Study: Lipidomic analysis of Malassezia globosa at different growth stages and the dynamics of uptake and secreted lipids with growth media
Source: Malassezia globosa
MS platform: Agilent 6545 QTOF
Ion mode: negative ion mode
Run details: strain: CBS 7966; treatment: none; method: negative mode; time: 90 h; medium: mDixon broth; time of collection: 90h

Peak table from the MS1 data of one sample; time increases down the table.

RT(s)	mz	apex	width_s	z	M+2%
1427	1677.394	1.2e3	8	1	-
1428	128.999	1.7e3	13	-	-
1428	147.009	1.2e3	3	-	-
1428	203.000	1.2e3	7	-	-
1428	200.060	1.2e3	5	-	-
1428	1604.373	9.0e2	9	-	-
1428	289.059	1.7e3	5	-	-
1428	217.052	1.6e3	7	-	-
1428	216.054	1.5e3	4	-	-
1428	319.100	1.4e3	3	-	-
1428	190.004	1.3e3	3	-	-
1428	277.054	1.2e3	4	-	-
1428	369.303	9.9e2	5	-	-
1428	204.056	9.2e2	9	-	-
1428	276.057	8.8e2	2	-	-
1428	231.048	8.5e2	3	-	-
1428	1036.992	8.5e2	6	-	-
1428	201.056	1.8e3	3	-	-
1428	265.052	1.6e3	5	-	-
1428	157.014	1.4e3	9	-	-
1428	260.007	1.3e3	7	-	-
1429	104.021	1.8e3	6	-	-
1429	219.028	1.4e3	2	-	-
1429	185.010	1.3e3	5	-	-
1429	189.022	1.2e3	9	-	-
1429	1754.412	1.1e3	7	-	-
1429	317.107	1.0e3	2	-	-
1429	218.031	1.0e3	11	-	-
1429	556.353	9.4e2	6	-	-
1429	217.013	8.8e2	10	-	-
1429	190.019	1.6e3	4	-	-
1429	264.055	1.4e3	3	-	-
1429	567.381	1.3e3	9	-	-
1429	399.294	1.1e3	11	-	-
1429	221.155	1.0e3	7	-	-
1429	531.322	9.9e2	2	-	-
1429	246.065	9.8e2	11	-	-
1429	1749.409	9.6e2	8	1	-
1429	403.270	9.4e2	6	-	-
1429	303.055	9.2e2	6	-	-
1429	232.013	1.6e3	8	-	-
1429	261.004	1.5e3	8	-	-
1429	247.062	1.5e3	2	-	-
1429	114.005	1.4e3	5	-	-
1429	203.016	1.3e3	9	-	-
1429	132.013	1.3e3	5	-	-
1429	129.002	1.2e3	4	-	-
1429	117.000	9.6e2	5	-	-
1429	383.318	9.3e2	6	-	-
1430	165.001	1.5e3	3	-	-
1430	607.461	1.3e3	6	-	-
1430	1676.391	1.1e3	8	-	-
1430	305.104	1.0e3	4	-	-
1430	177.002	9.1e2	5	-	-
1430	149.009	1.6e3	8	-	-
1430	315.077	9.6e2	7	-	-
1430	1679.392	8.9e2	8	-	-
1430	204.017	1.4e3	12	-	-
1430	529.321	9.0e2	9	-	-
1430	172.064	8.8e2	11	-	-
1430	419.323	8.7e2	7	-	-
1431	161.004	1.2e3	10	-	-
1431	448.317	9.1e2	25	-	-
1431	225.027	1.2e3	7	-	-
1431	372.067	1.4e3	6	-	-
1432	224.029	1.8e3	6	-	-
1432	1832.425	1.1e3	4	-	-
1432	564.345	9.2e2	6	-	-
1432	207.010	8.6e2	7	-	-
1432	272.985	1.2e3	17	-	-
1432	503.319	9.2e2	9	-	-
1432	1605.372	8.5e2	8	-	-
1432	1936.428	8.5e2	5	-	-
1432	298.048	1.4e3	6	-	-
1432	373.064	1.3e3	6	-	-
1432	299.045	9.5e2	5	-	-
1432	1951.470	9.0e2	6	1	-
1432	1529.355	8.9e2	9	-	-
1433	431.300	1.1e3	14	-	-
1433	1870.433	8.6e2	5	1	-
1434	136.892	1.2e3	8	-	-
1434	428.308	1.2e3	3	-	-
1434	235.022	9.9e2	5	-	-
1434	454.292	9.1e2	11	-	-
1435	241.058	1.1e3	3	-	-
1435	1036.997	8.3e2	11	-	-
1436	487.361	1.8e3	4	-	-
1436	172.831	8.7e2	4	-	-
1436	202.002	1.3e3	4	-	-
1436	133.923	8.4e2	1	-	-
1436	502.326	9.2e2	9	-	-
1437	118.900	8.8e2	14	-	-
1437	143.901	1.6e3	5	-	-
1438	399.312	1.8e3	14	-	-
1438	399.294	1.1e3	4	-	-
1438	471.333	1.0e3	3	-	-
1438	503.322	8.9e2	7	-	-
1439	169.833	8.3e2	23	-	-
1439	490.321	9.2e2	15	1	-
1439	516.324	1.6e3	17	-	-
